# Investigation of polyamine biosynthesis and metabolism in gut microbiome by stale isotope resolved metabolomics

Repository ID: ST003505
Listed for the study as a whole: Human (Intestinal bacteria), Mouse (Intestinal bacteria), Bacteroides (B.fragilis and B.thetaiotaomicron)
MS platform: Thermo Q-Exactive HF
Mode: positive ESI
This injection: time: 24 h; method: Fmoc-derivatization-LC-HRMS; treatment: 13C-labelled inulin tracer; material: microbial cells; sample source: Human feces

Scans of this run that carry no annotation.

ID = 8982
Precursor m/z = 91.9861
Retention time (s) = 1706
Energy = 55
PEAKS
50.3285 | 86
50.7178 | 92
56.4193 | 91
56.5172 | 100
69.8505 | 100
70.5102 | 91

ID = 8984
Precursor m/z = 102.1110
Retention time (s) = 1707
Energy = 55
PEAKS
52.4579 | 77
64.2230 | 91
65.1565 | 76
75.9029 | 100
94.2685 | 94
95.7085 | 92

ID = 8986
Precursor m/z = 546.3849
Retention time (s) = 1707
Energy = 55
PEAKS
96.0969 | 88
208.9032 | 87
209.7791 | 96
232.9741 | 100
272.9928 | 88
308.0152 | 85

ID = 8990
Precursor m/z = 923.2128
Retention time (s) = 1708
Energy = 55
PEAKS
95.5849 | 100
100.0516 | 92
114.2026 | 86
290.6227 | 99
362.7177 | 86

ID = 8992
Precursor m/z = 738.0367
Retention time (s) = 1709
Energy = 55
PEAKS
58.9194 | 100
63.0081 | 93
360.9565 | 95
641.4447 | 91

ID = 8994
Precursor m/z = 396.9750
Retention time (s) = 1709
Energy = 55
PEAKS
50.0672 | 77
82.1145 | 81
96.1161 | 100
99.9081 | 85
123.0383 | 99
206.1350 | 88

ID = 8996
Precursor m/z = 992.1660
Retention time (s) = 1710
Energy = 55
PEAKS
83.4727 | 92
140.2534 | 84
231.3528 | 97
254.4487 | 86
324.4208 | 99
696.2560 | 98
935.9972 | 100

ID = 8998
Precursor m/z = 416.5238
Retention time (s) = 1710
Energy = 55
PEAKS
94.9285 | 84
104.1438 | 82
115.0133 | 90
326.8043 | 93
331.0365 | 99
353.1111 | 100

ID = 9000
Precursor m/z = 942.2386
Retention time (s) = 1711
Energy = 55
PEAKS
336.9956 | 79
377.0073 | 100
464.2700 | 84
552.1751 | 93
573.1235 | 79
682.6741 | 81

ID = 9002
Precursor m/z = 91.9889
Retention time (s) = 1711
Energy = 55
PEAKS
55.9468 | 100
62.0287 | 83
66.0108 | 92
75.1005 | 81

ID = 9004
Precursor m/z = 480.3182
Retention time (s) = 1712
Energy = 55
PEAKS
54.3535 | 71
67.3350 | 100
73.2845 | 83
82.5732 | 80
97.0948 | 77
97.7725 | 84
122.2129 | 100
139.2232 | 95
150.6768 | 85
174.8689 | 90
182.0786 | 96
306.5139 | 93

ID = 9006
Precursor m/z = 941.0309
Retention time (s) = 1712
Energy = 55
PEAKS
78.9917 | 76
83.1047 | 76
186.9613 | 73
232.1343 | 100
622.6105 | 87

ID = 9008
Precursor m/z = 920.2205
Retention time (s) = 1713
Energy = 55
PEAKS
145.9916 | 78
186.1325 | 85
253.1102 | 74
272.2602 | 76
330.2033 | 74
348.2299 | 82
639.1721 | 77
737.9691 | 100

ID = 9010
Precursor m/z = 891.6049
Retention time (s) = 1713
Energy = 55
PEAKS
71.9123 | 77
93.9809 | 89
131.9968 | 84
301.7833 | 86
408.7777 | 100

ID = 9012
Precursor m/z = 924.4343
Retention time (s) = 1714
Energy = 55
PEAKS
71.8810 | 71
82.8516 | 83
105.2410 | 94
134.8885 | 86
145.7974 | 81
152.4236 | 77
159.4577 | 100
159.4703 | 85
212.6169 | 90
309.0324 | 91
395.5974 | 93

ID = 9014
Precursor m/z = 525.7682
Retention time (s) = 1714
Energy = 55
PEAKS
53.1712 | 90
55.6318 | 75
79.6847 | 100
94.2101 | 93
216.2543 | 85
252.6918 | 97
274.3509 | 100
446.8179 | 98
456.3114 | 90

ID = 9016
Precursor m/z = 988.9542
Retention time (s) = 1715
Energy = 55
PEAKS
218.1430 | 74
221.7819 | 83
248.2944 | 64
544.5596 | 100

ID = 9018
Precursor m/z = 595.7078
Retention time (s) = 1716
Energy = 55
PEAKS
59.9310 | 84
101.0552 | 79
112.0066 | 85
362.1698 | 100
365.4071 | 83
450.0601 | 89
473.0479 | 85

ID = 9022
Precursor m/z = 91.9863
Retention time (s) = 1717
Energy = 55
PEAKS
51.2738 | 73
54.7442 | 100
61.0725 | 73
63.2207 | 74
83.2477 | 81

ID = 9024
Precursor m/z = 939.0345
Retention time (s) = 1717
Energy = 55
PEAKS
70.0715 | 70
159.1405 | 86
314.1618 | 96
326.1792 | 94
340.8365 | 91
420.2851 | 100

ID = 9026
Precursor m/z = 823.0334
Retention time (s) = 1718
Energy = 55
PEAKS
60.0271 | 69
90.0418 | 83
148.1859 | 83
228.7960 | 95
246.9568 | 76
626.2848 | 100
759.6891 | 90

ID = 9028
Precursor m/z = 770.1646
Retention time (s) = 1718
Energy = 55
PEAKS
77.9906 | 55
155.0710 | 70
266.9464 | 78
294.9274 | 65
494.9083 | 100
510.2940 | 79

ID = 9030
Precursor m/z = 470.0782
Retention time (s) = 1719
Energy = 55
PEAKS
84.9224 | 100
269.0905 | 88
326.8107 | 92
339.4204 | 92
449.1389 | 92

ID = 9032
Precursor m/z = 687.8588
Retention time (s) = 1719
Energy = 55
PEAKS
61.2171 | 77
99.5298 | 91
105.3960 | 85
159.1008 | 100
168.6368 | 90
211.2544 | 97
244.1688 | 96

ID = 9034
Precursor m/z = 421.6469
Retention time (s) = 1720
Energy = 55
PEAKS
53.9393 | 74
71.1098 | 85
72.4556 | 75
144.9212 | 100
157.6876 | 95
195.7592 | 88

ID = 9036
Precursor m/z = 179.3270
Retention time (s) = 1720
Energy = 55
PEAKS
56.5096 | 92
62.9220 | 97
101.5531 | 100
114.7825 | 100

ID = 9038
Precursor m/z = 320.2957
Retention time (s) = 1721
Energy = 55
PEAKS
72.9388 | 78
80.9182 | 77
83.0431 | 100
100.0368 | 74

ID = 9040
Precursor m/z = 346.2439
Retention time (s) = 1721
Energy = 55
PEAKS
55.8944 | 72
64.9967 | 86
146.8368 | 100
239.2816 | 89
337.9186 | 93

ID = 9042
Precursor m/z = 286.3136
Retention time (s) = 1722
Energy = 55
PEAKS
91.9879 | 99
98.9515 | 84
99.0695 | 100
137.5996 | 94

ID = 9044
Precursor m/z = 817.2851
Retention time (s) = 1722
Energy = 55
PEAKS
133.0325 | 90
241.8244 | 93
329.1252 | 80
507.4849 | 90
536.9396 | 100
594.5383 | 80
